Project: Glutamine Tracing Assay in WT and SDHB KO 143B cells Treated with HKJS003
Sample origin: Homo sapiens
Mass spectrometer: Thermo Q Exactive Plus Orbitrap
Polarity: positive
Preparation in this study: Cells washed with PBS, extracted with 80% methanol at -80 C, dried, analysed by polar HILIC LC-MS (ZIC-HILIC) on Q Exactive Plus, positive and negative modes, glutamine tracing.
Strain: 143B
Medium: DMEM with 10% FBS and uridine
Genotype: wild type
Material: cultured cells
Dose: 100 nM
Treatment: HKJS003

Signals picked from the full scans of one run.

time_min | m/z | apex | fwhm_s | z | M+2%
4.63 | 186.004 | 3.3e4 | 10 | - | -
4.63 | 576.258 | 3.3e4 | 14 | - | -
4.63 | 166.123 | 2.7e4 | 13 | - | -
4.65 | 115.087 | 2.4e5 | 11 | - | -
4.65 | 220.087 | 1.0e5 | 11 | - | -
4.65 | 332.331 | 4.5e4 | 14 | - | -
4.65 | 243.097 | 4.3e4 | 22 | - | -
4.65 | 184.101 | 4.1e4 | 20 | - | -
4.65 | 181.122 | 4.1e4 | 9 | - | -
4.65 | 96.056 | 3.8e4 | 23 | - | -
4.65 | 152.057 | 3.6e4 | 13 | - | -
4.67 | 98.024 | 1.1e5 | 7 | - | -
4.67 | 369.150 | 1.0e5 | 29 | - | -
4.67 | 453.188 | 8.2e4 | 26 | - | -
4.67 | 658.510 | 8.0e4 | 24 | - | -
4.67 | 94.046 | 7.2e4 | 22 | - | -
4.67 | 420.332 | 5.9e4 | 113 | - | -
4.67 | 182.106 | 3.9e4 | 9 | - | -
4.67 | 140.050 | 3.5e4 | 11 | - | -
4.70 | 114.062 | 2.8e5 | 14 | - | -
4.70 | 168.978 | 9.3e4 | 11 | - | -
4.70 | 154.087 | 7.8e4 | 20 | - | -
4.70 | 320.077 | 7.1e4 | 24 | - | -
4.70 | 388.342 | 5.7e4 | 155 | - | -
4.70 | 75.094 | 5.6e4 | 49 | - | -
4.70 | 141.139 | 5.6e4 | 13 | - | -
4.70 | 130.154 | 5.2e4 | 10 | - | -
4.70 | 383.218 | 4.9e4 | 30 | - | -
4.70 | 220.070 | 3.9e4 | 11 | - | -
4.72 | 114.063 | 3.5e5 | 14 | - | -
4.72 | 114.071 | 2.7e5 | 9 | - | -
4.72 | 152.022 | 2.3e5 | 10 | - | -
4.72 | 333.177 | 1.8e5 | 13 | - | -
4.72 | 355.159 | 1.5e5 | 11 | - | -
4.72 | 114.073 | 1.2e5 | 10 | - | -
4.72 | 180.077 | 1.0e5 | 21 | - | -
4.72 | 424.363 | 7.1e4 | 29 | - | -
4.72 | 125.038 | 6.9e4 | 40 | - | -
4.72 | 112.076 | 5.8e4 | 36 | - | -
4.72 | 255.196 | 5.8e4 | 22 | - | -
4.72 | 103.087 | 5.5e4 | 146 | - | -
4.72 | 265.085 | 5.3e4 | 29 | - | -
4.72 | 432.280 | 4.4e4 | 115 | - | -
4.74 | 366.152 | 1.4e5 | 11 | - | -
4.74 | 177.075 | 6.0e4 | 6 | - | -
4.74 | 339.141 | 5.4e4 | 7 | - | -
4.74 | 208.133 | 3.9e4 | 16 | - | -
4.77 | 171.076 | 5.3e5 | 20 | - | -
4.77 | 175.087 | 2.9e5 | 13 | - | -
4.77 | 155.093 | 8.9e4 | 11 | - | -
4.77 | 121.078 | 8.3e4 | 7 | - | -
4.77 | 169.134 | 6.7e4 | 33 | - | -
4.77 | 152.107 | 5.5e4 | 13 | - | -
4.77 | 424.051 | 5.3e4 | 24 | - | -
4.77 | 483.409 | 4.6e4 | 23 | - | -
4.79 | 215.139 | 2.7e5 | 21 | - | -
4.79 | 91.055 | 2.7e5 | 10 | - | -
4.79 | 325.154 | 1.9e5 | 13 | - | -
4.79 | 326.146 | 7.2e4 | 11 | - | -
4.82 | 114.062 | 3.7e5 | 11 | - | -
4.82 | 275.075 | 3.3e5 | 17 | - | -
4.82 | 237.087 | 2.7e5 | 14 | - | -
4.82 | 291.049 | 2.6e5 | 13 | - | -
4.82 | 105.045 | 1.5e5 | 11 | - | -
4.82 | 192.102 | 6.6e4 | 17 | - | -
4.82 | 345.087 | 6.3e4 | 10 | - | -
4.82 | 263.082 | 5.7e4 | 24 | - | -
4.82 | 114.105 | 5.6e4 | 11 | - | -
4.82 | 84.045 | 4.4e4 | 7 | - | -
4.84 | 92.037 | 2.8e5 | 472 | - | -
4.84 | 760.585 | 2.7e5 | 19 | 1 | -
4.84 | 746.606 | 1.5e5 | 17 | 1 | -
4.84 | 146.118 | 9.3e4 | 17 | - | -
4.84 | 259.069 | 8.2e4 | 6 | - | -
4.84 | 213.160 | 7.7e4 | 9 | - | -
4.84 | 221.149 | 7.0e4 | 14 | - | -
4.84 | 703.575 | 4.9e4 | 19 | - | -
4.86 | 161.108 | 2.0e5 | 11 | - | -
4.86 | 119.073 | 1.7e5 | 14 | - | -
4.86 | 120.039 | 1.5e5 | 13 | - | -
4.86 | 244.064 | 1.4e5 | 17 | - | -
4.86 | 404.218 | 1.2e5 | 11 | - | -
4.86 | 449.010 | 1.1e5 | 14 | - | -
4.86 | 226.082 | 1.0e5 | 6 | - | -
4.86 | 270.109 | 9.3e4 | 20 | - | -
4.86 | 126.092 | 8.7e4 | 34 | - | -
4.86 | 81.070 | 5.8e4 | 14 | - | -
4.86 | 209.154 | 5.0e4 | 7 | - | -
4.86 | 262.108 | 4.7e4 | 19 | - | -
4.89 | 178.087 | 3.3e5 | 14 | - | -
4.89 | 89.055 | 2.7e5 | 14 | - | -
4.89 | 102.047 | 2.7e5 | 10 | - | -
4.89 | 196.111 | 1.9e5 | 9 | - | -
4.89 | 318.300 | 1.8e5 | 14 | - | -
4.89 | 105.070 | 1.6e5 | 9 | - | -
4.89 | 304.059 | 1.1e5 | 19 | - | -
4.89 | 132.081 | 1.1e5 | 13 | - | -
4.89 | 172.097 | 9.9e4 | 32 | - | -
4.89 | 276.127 | 8.5e4 | 11 | - | -
4.89 | 138.092 | 6.2e4 | 11 | - | -
4.89 | 160.079 | 5.6e4 | 17 | - | -
4.91 | 188.068 | 4.2e5 | 13 | - | -
4.91 | 148.076 | 2.9e5 | 11 | - | -
4.91 | 194.085 | 2.2e5 | 19 | - | -
4.91 | 77.039 | 1.6e5 | 11 | - | -
4.91 | 172.076 | 1.5e5 | 13 | - | -
4.91 | 214.065 | 1.4e5 | 11 | - | -
4.91 | 409.067 | 1.3e5 | 10 | - | -
4.91 | 93.070 | 1.3e5 | 11 | - | -
4.91 | 175.108 | 1.1e5 | 13 | - | -
4.91 | 298.115 | 1.0e5 | 19 | - | -
4.91 | 350.121 | 1.0e5 | 17 | - | -
4.91 | 213.094 | 7.6e4 | 17 | - | -
4.91 | 101.071 | 7.5e4 | 56 | - | -
4.91 | 788.613 | 7.0e4 | 16 | - | -
4.91 | 394.162 | 6.0e4 | 13 | - | -
4.91 | 154.098 | 5.9e4 | 24 | - | -
4.94 | 214.091 | 4.3e5 | 20 | - | -
4.94 | 166.098 | 2.5e5 | 14 | - | -
4.94 | 166.073 | 2.4e5 | 11 | - | -
4.94 | 267.059 | 2.3e5 | 14 | - | -
4.94 | 387.085 | 1.9e5 | 9 | - | -
4.94 | 166.155 | 1.8e5 | 10 | - | -
4.94 | 328.139 | 1.8e5 | 17 | - | -
4.94 | 786.601 | 1.6e5 | 19 | - | -
4.94 | 166.068 | 1.5e5 | 13 | - | -
4.94 | 255.145 | 1.5e5 | 19 | - | -
4.94 | 732.553 | 1.4e5 | 11 | - | -
4.94 | 113.035 | 1.0e5 | 13 | - | -
4.94 | 316.285 | 8.0e4 | 11 | - | -
4.94 | 189.123 | 7.6e4 | 30 | - | -
4.94 | 174.149 | 7.3e4 | 36 | - | -
4.96 | 241.155 | 5.2e5 | 20 | 1 | -
4.96 | 166.107 | 2.4e5 | 13 | - | -
4.96 | 120.094 | 1.6e5 | 13 | - | -
4.96 | 337.144 | 5.8e4 | 24 | - | -
4.96 | 138.103 | 4.9e4 | 24 | - | -
4.98 | 454.120 | 2.4e5 | 16 | 1 | -
4.98 | 276.144 | 1.5e5 | 19 | - | -
4.98 | 209.069 | 8.6e4 | 14 | - | -
4.98 | 120.066 | 7.5e4 | 24 | - | -
4.98 | 183.149 | 6.5e4 | 7 | - | -
4.98 | 144.175 | 5.6e4 | 22 | - | -
4.98 | 275.104 | 5.2e4 | 9 | - | -
5.01 | 83.061 | 5.4e5 | 52 | - | -
5.01 | 146.980 | 5.0e5 | 6 | - | -
5.01 | 155.155 | 2.8e5 | 7 | - | -
5.01 | 358.227 | 2.2e5 | 20 | - | -
5.01 | 120.102 | 1.9e5 | 6 | - | -
5.01 | 226.024 | 1.2e5 | 24 | - | -
5.01 | 130.123 | 1.1e5 | 7 | - | -
5.01 | 359.231 | 9.8e4 | 6 | - | -
5.01 | 261.121 | 8.9e4 | 22 | - | -
5.01 | 421.138 | 8.7e4 | 12 | - | -
5.01 | 87.092 | 8.4e4 | 201 | - | -
5.01 | 146.118 | 7.5e4 | 7 | - | -
5.01 | 146.154 | 7.3e4 | 39 | - | -
5.01 | 150.092 | 6.7e4 | 42 | - | -
5.01 | 377.229 | 4.3e4 | 16 | - | -
5.01 | 181.122 | 4.3e4 | 22 | - | -
5.01 | 212.118 | 3.8e4 | 6 | - | -
5.03 | 294.155 | 3.6e5 | 23 | - | -
5.03 | 229.155 | 2.9e5 | 17 | 1 | -
5.03 | 316.137 | 1.5e5 | 29 | - | -
5.03 | 85.077 | 7.1e4 | 19 | - | -
5.03 | 151.087 | 5.5e4 | 62 | - | -
5.03 | 130.154 | 5.4e4 | 17 | - | -
5.05 | 397.111 | 1.1e5 | 20 | - | -
5.05 | 476.102 | 6.7e4 | 13 | - | -
5.05 | 152.107 | 4.5e4 | 13 | - | -
5.05 | 365.207 | 4.3e4 | 19 | - | -
5.05 | 289.274 | 4.1e4 | 23 | - | -
5.05 | 134.081 | 3.9e4 | 12 | - | -
5.05 | 121.040 | 3.7e4 | 22 | - | -
5.05 | 533.443 | 3.2e4 | 9 | - | -
5.08 | 129.102 | 5.2e5 | 7 | - | -
5.08 | 405.200 | 4.7e4 | 24 | - | -
5.08 | 263.110 | 3.7e4 | 13 | - | -
5.08 | 162.076 | 3.0e4 | 10 | - | -
5.10 | 183.088 | 8.5e4 | 14 | - | -
5.10 | 428.276 | 8.3e4 | 32 | - | -
5.10 | 250.043 | 8.3e4 | 12 | - | -
5.10 | 289.041 | 5.5e4 | 12 | - | -
5.10 | 560.471 | 5.2e4 | 26 | - | -
5.10 | 255.195 | 4.4e4 | 27 | - | -
5.10 | 124.044 | 3.6e4 | 12 | - | -
5.10 | 177.113 | 2.7e4 | 7 | - | -
5.10 | 126.078 | 2.3e4 | 10 | - | -
5.13 | 72.081 | 3.8e5 | 101 | - | -
5.13 | 189.073 | 1.2e5 | 13 | - | -
5.13 | 234.185 | 3.9e4 | 14 | - | -
5.13 | 165.068 | 3.7e4 | 13 | - | -
5.13 | 266.017 | 2.4e4 | 6 | - | -
5.15 | 117.139 | 1.5e5 | 12 | - | -
5.15 | 130.164 | 3.9e4 | 13 | - | -
5.15 | 188.129 | 2.8e4 | 13 | - | -
5.15 | 164.071 | 2.4e4 | 9 | - | -
5.18 | 128.954 | 3.2e5 | 12 | - | -
5.18 | 140.037 | 1.9e5 | 16 | - | -
5.18 | 200.176 | 1.9e5 | 13 | 1 | -
5.18 | 144.928 | 1.0e5 | 12 | - | -
5.18 | 266.054 | 9.7e4 | 14 | - | -
5.18 | 114.055 | 7.5e4 | 44 | - | -
5.18 | 124.041 | 6.7e4 | 60 | - | -
5.18 | 164.038 | 3.8e4 | 13 | - | -
5.18 | 163.098 | 3.6e4 | 13 | - | -
5.18 | 130.106 | 3.3e4 | 9 | - | -
5.20 | 250.080 | 3.6e5 | 16 | 1 | -
5.20 | 139.040 | 2.9e5 | 16 | - | -
5.20 | 159.028 | 7.5e4 | 19 | - | -
5.20 | 456.186 | 7.2e4 | 11 | - | -
5.20 | 161.022 | 6.4e4 | 16 | - | -
5.20 | 229.095 | 6.2e4 | 20 | - | -
5.20 | 89.060 | 4.5e4 | 30 | - | -
5.20 | 138.043 | 4.0e4 | 10 | - | -
5.20 | 78.956 | 3.9e4 | 9 | - | -
5.22 | 455.189 | 2.2e5 | 12 | - | -
5.22 | 251.077 | 6.5e4 | 20 | - | -
5.25 | 162.019 | 5.1e4 | 16 | - | -
5.25 | 146.027 | 4.4e4 | 20 | - | -
5.25 | 97.040 | 3.9e4 | 19 | - | -
5.25 | 476.307 | 3.1e4 | 14 | - | -
5.25 | 201.124 | 2.8e4 | 14 | - | -
5.25 | 132.166 | 2.5e4 | 13 | - | -
5.27 | 216.058 | 7.5e4 | 23 | - | -
5.27 | 759.222 | 4.2e4 | 22 | - | -
5.27 | 385.178 | 3.4e4 | 7 | - | -
5.27 | 131.156 | 3.2e4 | 12 | - | -
5.30 | 262.165 | 2.1e5 | 21 | - | -
5.30 | 192.090 | 1.4e5 | 16 | - | -
5.30 | 105.045 | 8.7e4 | 22 | - | -
5.30 | 132.056 | 6.3e4 | 11 | - | -
5.30 | 235.090 | 5.8e4 | 10 | - | -
5.30 | 130.164 | 5.7e4 | 16 | - | -
5.30 | 83.086 | 4.5e4 | 26 | - | -
5.30 | 145.081 | 4.0e4 | 7 | - | -
5.30 | 180.102 | 4.0e4 | 36 | - | -
5.30 | 104.037 | 3.8e4 | 14 | - | -
5.32 | 210.114 | 4.0e5 | 19 | - | -
5.32 | 132.097 | 3.9e5 | 6 | - | -
5.32 | 148.097 | 2.8e5 | 17 | - | -
5.32 | 136.076 | 1.8e5 | 17 | - | -
5.32 | 203.103 | 1.2e5 | 17 | - | -
5.32 | 154.990 | 1.2e5 | 9 | - | -
5.32 | 231.074 | 8.2e4 | 14 | - | -
5.32 | 132.122 | 6.9e4 | 11 | - | -
5.32 | 232.096 | 5.6e4 | 13 | - | -
5.32 | 212.085 | 4.4e4 | 9 | - | -
5.32 | 186.076 | 4.2e4 | 23 | - | -
5.32 | 118.083 | 4.2e4 | 10 | - | -
5.32 | 190.032 | 3.4e4 | 23 | - | -
5.32 | 198.113 | 3.1e4 | 11 | - | -
5.34 | 192.066 | 4.1e5 | 13 | - | -
5.34 | 94.066 | 2.4e5 | 16 | - | -
5.34 | 746.606 | 1.1e5 | 19 | - | -
5.34 | 127.123 | 9.4e4 | 21 | - | -
5.34 | 132.084 | 8.0e4 | 6 | - | -
5.34 | 128.082 | 6.4e4 | 37 | - | -
5.34 | 170.096 | 6.2e4 | 29 | - | -
5.34 | 160.097 | 3.7e4 | 17 | - | -
5.34 | 269.248 | 3.6e4 | 22 | - | -
5.34 | 157.061 | 2.7e4 | 11 | - | -
5.37 | 132.095 | 3.6e5 | 11 | - | -
5.37 | 107.967 | 1.5e5 | 19 | - | -
5.37 | 370.234 | 1.2e5 | 36 | - | -
5.37 | 786.600 | 1.0e5 | 17 | 1 | -
5.37 | 271.072 | 9.5e4 | 34 | - | -
5.37 | 416.260 | 9.4e4 | 14 | - | -
5.37 | 222.095 | 8.8e4 | 17 | - | -
5.37 | 146.060 | 8.6e4 | 14 | - | -
5.37 | 132.124 | 8.5e4 | 6 | - | -
5.37 | 261.043 | 8.4e4 | 11 | - | -
5.37 | 272.070 | 7.3e4 | 17 | - | -
5.37 | 148.993 | 7.0e4 | 16 | - | -
5.37 | 177.063 | 6.6e4 | 27 | - | -
5.37 | 732.553 | 6.0e4 | 16 | - | -
5.37 | 215.139 | 5.4e4 | 17 | - | -
5.37 | 236.149 | 5.1e4 | 17 | - | -
5.37 | 82.066 | 4.5e4 | 22 | - | -
5.37 | 184.073 | 4.4e4 | 19 | - | -
5.37 | 102.055 | 4.1e4 | 16 | - | -
5.37 | 380.337 | 3.9e4 | 30 | - | -
5.37 | 163.087 | 3.6e4 | 11 | - | -
5.37 | 246.152 | 3.3e4 | 11 | - | -
5.39 | 154.084 | 2.5e5 | 17 | - | -
5.39 | 760.585 | 1.8e5 | 21 | 1 | 27
5.39 | 132.086 | 1.6e5 | 14 | - | -
5.39 | 253.156 | 1.2e5 | 23 | - | -
5.39 | 341.098 | 7.1e4 | 19 | - | -
5.39 | 105.111 | 6.9e4 | 10 | - | -
5.39 | 297.242 | 6.8e4 | 20 | - | -
5.39 | 129.066 | 6.2e4 | 23 | - | -
5.39 | 150.078 | 5.6e4 | 26 | - | -
5.39 | 95.086 | 5.5e4 | 46 | - | -
5.39 | 221.074 | 5.4e4 | 27 | - | -
5.39 | 174.076 | 5.0e4 | 17 | - | -
5.39 | 321.111 | 4.9e4 | 9 | - | -
5.39 | 253.056 | 4.8e4 | 13 | - | -
5.39 | 424.363 | 4.1e4 | 32 | - | -
5.39 | 167.118 | 4.1e4 | 13 | - | -
5.39 | 178.036 | 4.0e4 | 37 | - | -
5.39 | 138.103 | 3.6e4 | 24 | - | -
5.39 | 401.248 | 2.9e4 | 6 | - | -
5.41 | 203.082 | 3.6e5 | 16 | - | -
5.41 | 132.151 | 1.5e5 | 10 | - | -
5.41 | 210.079 | 1.5e5 | 20 | - | -
5.41 | 183.113 | 1.4e5 | 17 | - | -
5.41 | 326.193 | 1.3e5 | 19 | - | -
5.41 | 319.116 | 1.1e5 | 11 | - | -
5.41 | 319.055 | 9.5e4 | 10 | - | -
5.41 | 329.142 | 7.4e4 | 23 | - | -
5.41 | 195.138 | 6.5e4 | 43 | - | -
5.41 | 201.087 | 6.5e4 | 16 | - | -
5.41 | 258.109 | 6.1e4 | 9 | - | -
5.41 | 132.130 | 6.1e4 | 10 | - | -
5.41 | 120.045 | 6.1e4 | 11 | - | -
5.41 | 286.238 | 6.1e4 | 40 | - | -
5.41 | 460.225 | 6.0e4 | 11 | - | -
5.41 | 502.410 | 6.0e4 | 20 | - | -
5.41 | 280.162 | 3.5e4 | 17 | - | -
5.44 | 144.102 | 3.4e5 | 16 | - | -
5.44 | 194.085 | 2.2e5 | 29 | - | -
5.44 | 190.108 | 1.9e5 | 80 | - | -
5.44 | 253.130 | 9.4e4 | 24 | - | -
5.44 | 262.111 | 8.6e4 | 16 | - | -
5.44 | 227.139 | 7.4e4 | 43 | - | -
5.44 | 438.243 | 6.7e4 | 10 | - | -
5.44 | 747.609 | 6.1e4 | 17 | - | -
5.44 | 154.123 | 5.7e4 | 33 | - | -
5.44 | 119.086 | 5.1e4 | 23 | - | -
5.44 | 251.201 | 5.0e4 | 23 | - | -
5.44 | 199.133 | 4.8e4 | 17 | - | -
5.44 | 646.506 | 4.8e4 | 13 | - | -
5.44 | 130.066 | 4.4e4 | 10 | - | -
5.44 | 168.069 | 4.0e4 | 11 | - | -
5.44 | 123.081 | 3.5e4 | 29 | - | -
5.44 | 115.095 | 3.4e4 | 14 | - | -
5.46 | 132.112 | 1.4e5 | 16 | - | -
5.46 | 154.087 | 1.2e5 | 62 | - | -
5.46 | 175.087 | 1.1e5 | 16 | - | -
5.46 | 371.163 | 8.8e4 | 17 | - | -
5.46 | 125.091 | 8.2e4 | 17 | - | -
5.46 | 348.174 | 7.2e4 | 23 | - | -
5.46 | 145.134 | 7.0e4 | 73 | - | -
5.46 | 155.081 | 6.3e4 | 21 | - | -
5.46 | 245.149 | 6.0e4 | 14 | - | -
5.46 | 217.092 | 5.1e4 | 20 | - | -
5.46 | 175.119 | 3.9e4 | 19 | - | -
5.49 | 83.061 | 4.8e5 | 14 | - | -
5.49 | 335.106 | 1.2e5 | 21 | - | -
5.49 | 277.151 | 5.6e4 | 13 | - | -
5.49 | 192.040 | 5.1e4 | 20 | - | -
5.49 | 185.117 | 4.6e4 | 16 | - | -
5.49 | 142.948 | 3.4e4 | 16 | - | -
5.51 | 162.076 | 1.1e5 | 16 | - | -
5.51 | 105.045 | 1.1e5 | 13 | - | -
5.51 | 248.104 | 9.4e4 | 13 | - | -
5.51 | 167.016 | 5.4e4 | 37 | - | -
5.51 | 191.129 | 4.3e4 | 13 | - | -
5.53 | 95.061 | 5.0e5 | 170 | - | -
5.53 | 167.087 | 1.8e5 | 17 | - | -
5.53 | 141.114 | 1.6e5 | 138 | - | -
5.53 | 135.061 | 1.2e5 | 33 | - | -
5.53 | 158.081 | 9.5e4 | 20 | - | -
5.53 | 172.170 | 6.8e4 | 40 | - | -
5.53 | 91.055 | 6.0e4 | 6 | - | -
5.53 | 88.058 | 5.8e4 | 11 | - | -
5.53 | 788.614 | 5.5e4 | 23 | - | -
5.53 | 181.122 | 4.8e4 | 10 | - | -
5.56 | 225.105 | 4.6e5 | 17 | - | -
5.56 | 121.081 | 4.2e5 | 14 | - | -
5.56 | 167.093 | 4.0e5 | 16 | - | -
5.56 | 239.106 | 1.3e5 | 13 | - | -
5.56 | 247.093 | 8.6e4 | 16 | - | -
5.56 | 151.087 | 5.3e4 | 13 | - | -
5.56 | 163.133 | 5.1e4 | 10 | - | -
5.56 | 241.180 | 4.2e4 | 36 | - | -
5.58 | 208.098 | 3.1e5 | 17 | - | -
5.58 | 270.073 | 2.8e5 | 20 | - | -
5.58 | 271.166 | 2.5e5 | 14 | - | -
5.58 | 241.080 | 1.9e5 | 20 | - | -
5.58 | 225.111 | 1.6e5 | 16 | - | -
5.58 | 85.029 | 1.3e5 | 7 | - | -
5.58 | 198.087 | 1.3e5 | 17 | - | -
5.58 | 135.067 | 1.1e5 | 16 | - | -
5.58 | 212.054 | 1.1e5 | 11 | - | -
5.58 | 169.097 | 1.0e5 | 21 | - | -
5.58 | 140.986 | 9.3e4 | 73 | - | -
5.58 | 164.070 | 6.8e4 | 14 | - | -
5.58 | 126.055 | 5.8e4 | 9 | - | -
5.58 | 261.088 | 5.7e4 | 9 | - | -
5.58 | 266.062 | 5.5e4 | 10 | - | -
5.58 | 686.201 | 4.9e4 | 49 | - | -
5.58 | 760.220 | 4.8e4 | 13 | - | -
5.58 | 177.069 | 4.8e4 | 20 | - | -
5.58 | 252.048 | 3.5e4 | 9 | - | -
5.60 | 290.086 | 5.0e5 | 17 | - | -
5.60 | 219.098 | 3.5e5 | 17 | - | -
5.60 | 76.076 | 2.7e5 | 19 | - | -
5.60 | 247.087 | 2.5e5 | 17 | - | -
